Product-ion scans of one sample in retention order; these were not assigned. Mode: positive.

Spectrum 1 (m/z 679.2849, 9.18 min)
142.114 / 3; 283.263 / 11; 284.266 / 5; 286.270 / 3
311.290 / 3; 327.078 / 4; 337.104 / 93; 338.109 / 11
339.108 / 3; 365.135 / 100; 366.138 / 22; 383.143 / 4
663.457 / 3; 675.478 / 3; 676.360 / 3; 676.608 / 10
677.430 / 3; 677.607 / 6

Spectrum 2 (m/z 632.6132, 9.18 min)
115.111 / 64; 117.092 / 46; 173.153 / 100; 175.135 / 27
214.154 / 21; 231.195 / 59; 233.176 / 42; 269.719 / 44
283.262 / 62; 284.263 / 19; 289.234 / 49; 298.741 / 44
327.763 / 22; 347.279 / 29; 356.784 / 23; 405.326 / 30
626.973 / 38; 627.475 / 18

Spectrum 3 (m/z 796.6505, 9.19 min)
107.967 / 10; 199.171 / 12; 200.865 / 10; 227.200 / 100
228.203 / 25; 255.229 / 21; 269.716 / 11; 337.100 / 31
339.293 / 10; 360.942 / 10; 402.176 / 11; 403.796 / 10
445.316 / 12; 583.414 / 10; 694.469 / 12; 761.688 / 11
793.531 / 10; 794.615 / 15

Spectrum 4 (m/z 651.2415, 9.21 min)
122.099 / 4; 131.087 / 4; 133.098 / 4; 141.112 / 4
173.136 / 4; 186.122 / 4; 297.163 / 4; 337.105 / 100
338.109 / 14; 339.113 / 6; 340.114 / 4; 361.234 / 7
365.137 / 5; 371.242 / 6; 379.245 / 9; 631.516 / 8
648.507 / 5; 648.962 / 6

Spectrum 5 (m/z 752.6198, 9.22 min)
135.115 / 6; 138.101 / 5; 143.108 / 5; 147.120 / 5
162.138 / 5; 171.143 / 5; 199.171 / 10; 227.201 / 100
228.203 / 33; 256.231 / 8; 283.264 / 8; 299.729 / 5
346.217 / 6; 365.133 / 5; 481.404 / 5; 539.923 / 5
750.565 / 8; 750.641 / 6

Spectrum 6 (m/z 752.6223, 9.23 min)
101.099 / 8; 159.146 / 8; 199.166 / 13; 202.163 / 6
227.200 / 100; 228.204 / 26; 229.214 / 10; 251.047 / 6
255.237 / 12; 283.263 / 8; 342.211 / 7; 377.773 / 9
411.402 / 7; 434.341 / 7; 508.840 / 8; 749.525 / 8
750.572 / 12; 750.654 / 8

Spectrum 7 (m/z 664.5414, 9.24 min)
117.092 / 45; 133.087 / 48; 137.101 / 35; 173.152 / 71
231.215 / 44; 271.191 / 49; 371.241 / 34; 375.211 / 44
396.367 / 57; 443.848 / 39; 495.270 / 43; 549.515 / 34
628.509 / 35; 656.003 / 77; 656.499 / 83; 661.469 / 44
661.517 / 56; 662.490 / 100

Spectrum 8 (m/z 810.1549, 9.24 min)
91.053 / 13; 115.111 / 38; 128.152 / 12; 173.153 / 36
174.156 / 23; 175.133 / 13; 215.172 / 12; 227.199 / 15
283.264 / 86; 284.263 / 20; 347.280 / 16; 365.135 / 100
366.138 / 30; 369.239 / 14; 496.399 / 12; 629.142 / 13
807.608 / 22; 807.705 / 12

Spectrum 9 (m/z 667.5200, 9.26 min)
115.111 / 8; 117.092 / 13; 173.153 / 9; 233.178 / 9
269.711 / 7; 311.301 / 9; 327.758 / 8; 365.133 / 8
655.999 / 22; 656.496 / 10; 656.998 / 8; 658.984 / 10
659.473 / 7; 664.511 / 100; 665.012 / 96; 665.131 / 8
665.515 / 58; 666.019 / 8

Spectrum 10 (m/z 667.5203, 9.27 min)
115.112 / 7; 117.092 / 6; 173.155 / 17; 174.161 / 4
269.718 / 7; 299.242 / 4; 365.133 / 5; 366.148 / 4
543.390 / 4; 655.997 / 16; 656.502 / 8; 658.477 / 7
664.153 / 4; 664.509 / 100; 665.011 / 72; 665.513 / 39
665.805 / 5; 666.010 / 21

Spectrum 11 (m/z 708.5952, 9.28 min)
95.083 / 2; 199.167 / 4; 206.141 / 2; 227.199 / 24
228.204 / 8; 255.236 / 5; 316.192 / 2; 339.239 / 2
365.135 / 100; 366.141 / 26; 367.146 / 8; 415.279 / 2
645.452 / 3; 669.459 / 2; 669.961 / 2; 705.489 / 2
705.591 / 2; 706.608 / 4

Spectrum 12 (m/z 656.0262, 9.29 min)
115.112 / 40; 117.090 / 30; 173.153 / 100; 231.196 / 45
233.176 / 46; 269.722 / 56; 270.220 / 28; 298.738 / 34
299.241 / 34; 309.276 / 78; 310.284 / 40; 327.762 / 41
337.105 / 52; 338.108 / 59; 411.364 / 55; 412.370 / 31
427.297 / 26; 653.465 / 29

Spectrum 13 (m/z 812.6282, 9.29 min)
115.077 / 5; 115.113 / 5; 117.091 / 12; 173.154 / 18
231.191 / 7; 233.175 / 16; 283.264 / 9; 337.102 / 7
365.139 / 17; 366.137 / 5; 808.607 / 5; 808.684 / 6
809.612 / 62; 809.897 / 6; 810.116 / 100; 810.618 / 39
810.984 / 6; 811.121 / 27

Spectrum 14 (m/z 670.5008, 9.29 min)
115.111 / 4; 173.154 / 8; 214.154 / 4; 289.234 / 2
311.226 / 3; 429.287 / 4; 658.472 / 3; 658.982 / 6
659.467 / 7; 660.477 / 2; 666.228 / 3; 666.508 / 2
666.988 / 73; 667.488 / 100; 667.796 / 2; 667.989 / 47
668.490 / 15; 668.992 / 5

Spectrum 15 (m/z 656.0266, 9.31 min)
115.111 / 59; 117.091 / 20; 173.155 / 100; 214.153 / 19
231.193 / 70; 233.175 / 42; 243.176 / 20; 269.718 / 38
270.216 / 23; 272.200 / 29; 298.740 / 49; 309.277 / 43
327.759 / 23; 337.100 / 23; 338.106 / 31; 339.100 / 23
386.303 / 23; 401.227 / 37

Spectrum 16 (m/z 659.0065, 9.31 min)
115.112 / 34; 173.152 / 82; 175.133 / 18; 214.153 / 26
231.196 / 33; 233.175 / 21; 269.719 / 30; 270.218 / 18
272.200 / 19; 298.737 / 22; 299.245 / 21; 309.280 / 46
310.288 / 22; 401.231 / 27; 655.998 / 100; 656.496 / 86
656.990 / 48; 657.482 / 35

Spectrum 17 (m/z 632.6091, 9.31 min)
111.042 / 9; 115.075 / 11; 121.105 / 10; 135.120 / 10
141.127 / 13; 175.135 / 15; 214.156 / 10; 269.736 / 11
283.265 / 100; 284.269 / 49; 285.265 / 10; 297.276 / 11
299.244 / 11; 341.278 / 17; 366.140 / 16; 433.358 / 17
560.362 / 10; 630.644 / 10

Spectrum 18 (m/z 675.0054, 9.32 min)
241.212 / 8; 255.230 / 8; 283.263 / 58; 284.265 / 11
327.758 / 6; 333.200 / 6; 337.105 / 62; 338.108 / 9
365.136 / 100; 366.147 / 10; 666.464 / 8; 666.940 / 6
670.987 / 8; 671.469 / 8; 671.507 / 11; 672.484 / 12
672.582 / 9; 673.468 / 6

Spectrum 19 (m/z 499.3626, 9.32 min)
143.073 / 51; 144.078 / 27; 175.012 / 50; 225.179 / 28
243.944 / 34; 245.914 / 27; 255.198 / 31; 261.124 / 30
332.875 / 35; 384.231 / 34; 395.201 / 27; 451.365 / 27
452.384 / 30; 464.409 / 27; 465.395 / 100; 466.391 / 34
481.374 / 31; 496.387 / 54

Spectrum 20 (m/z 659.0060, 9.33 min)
115.112 / 45; 117.092 / 17; 173.153 / 100; 174.156 / 16
231.195 / 59; 232.195 / 16; 233.177 / 46; 243.176 / 22
269.718 / 40; 270.223 / 21; 272.199 / 22; 289.234 / 22
298.740 / 27; 309.277 / 36; 655.995 / 79; 656.499 / 84
657.000 / 37; 657.496 / 33

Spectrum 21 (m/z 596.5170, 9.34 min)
111.079 / 15; 125.097 / 23; 149.096 / 16; 167.108 / 19
183.106 / 18; 195.103 / 48; 223.134 / 14; 227.200 / 12
277.180 / 45; 278.182 / 14; 293.170 / 23; 295.189 / 100
296.191 / 19; 411.365 / 23; 412.362 / 13; 577.571 / 16
593.515 / 13; 594.512 / 21

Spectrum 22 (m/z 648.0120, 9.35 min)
101.025 / 3; 115.112 / 4; 141.115 / 3; 173.153 / 9
174.151 / 4; 189.142 / 3; 231.195 / 4; 267.228 / 3
281.250 / 3; 283.270 / 5; 289.239 / 6; 297.173 / 3
299.227 / 3; 309.277 / 3; 337.104 / 100; 338.108 / 23
645.462 / 6; 645.803 / 6

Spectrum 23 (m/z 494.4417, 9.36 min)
99.045 / 24; 105.037 / 10; 105.069 / 26; 107.084 / 11
119.087 / 21; 131.087 / 7; 133.102 / 51; 135.081 / 7
141.122 / 7; 157.100 / 12; 163.075 / 50; 175.112 / 26
193.122 / 100; 194.123 / 13; 211.129 / 8; 283.173 / 9
297.281 / 42; 491.325 / 10

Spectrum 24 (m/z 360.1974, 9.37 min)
105.034 / 36; 106.038 / 5; 163.076 / 100; 164.080 / 19

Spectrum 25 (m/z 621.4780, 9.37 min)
169.123 / 57; 175.130 / 72; 214.158 / 57; 227.202 / 57
233.179 / 57; 234.174 / 54; 272.194 / 54; 289.239 / 54
295.194 / 78; 307.144 / 65; 309.221 / 91; 347.291 / 100
388.283 / 57; 524.372 / 59; 588.535 / 100; 618.427 / 57
619.441 / 72; 619.483 / 63

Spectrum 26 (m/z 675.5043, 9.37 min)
173.160 / 5; 227.203 / 5; 256.228 / 4; 269.247 / 6
283.263 / 18; 284.265 / 5; 337.104 / 76; 338.116 / 5
365.137 / 100; 366.139 / 14; 379.251 / 5; 396.371 / 9
635.382 / 4; 666.464 / 7; 671.966 / 4; 672.484 / 6
672.575 / 8; 673.484 / 8

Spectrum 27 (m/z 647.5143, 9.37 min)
115.111 / 16; 173.157 / 20; 183.106 / 7; 203.166 / 9
231.164 / 7; 231.193 / 10; 261.715 / 7; 263.197 / 7
267.230 / 7; 291.221 / 9; 309.278 / 7; 337.104 / 100
338.108 / 11; 365.139 / 16; 423.365 / 10; 644.444 / 15
645.148 / 7; 645.465 / 8

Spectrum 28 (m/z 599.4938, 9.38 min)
125.096 / 6; 145.106 / 5; 151.101 / 4; 183.115 / 3
195.108 / 5; 209.129 / 4; 217.154 / 4; 225.164 / 4
277.177 / 6; 289.214 / 4; 295.190 / 22; 296.191 / 4
365.143 / 10; 393.354 / 7; 411.362 / 100; 412.365 / 49
413.363 / 11; 597.458 / 4

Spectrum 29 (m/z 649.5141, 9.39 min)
115.109 / 6; 158.958 / 3; 175.134 / 5; 231.200 / 3
254.220 / 3; 309.277 / 4; 337.104 / 100; 338.110 / 26
339.107 / 3; 349.253 / 3; 365.127 / 5; 393.361 / 3
646.427 / 4; 646.497 / 5; 646.542 / 3; 647.442 / 8
647.482 / 10; 647.543 / 6

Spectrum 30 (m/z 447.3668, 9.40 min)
109.100 / 6; 121.027 / 8; 141.163 / 8; 149.023 / 100
150.027 / 14; 161.134 / 6; 167.036 / 46; 168.037 / 5
191.151 / 4; 238.903 / 5; 307.196 / 7; 309.280 / 5
319.144 / 5; 365.140 / 10; 381.115 / 5; 405.354 / 5
425.335 / 5; 447.368 / 8

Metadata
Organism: Homo sapiens
Acquired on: maXis
Material: skin swab
Title: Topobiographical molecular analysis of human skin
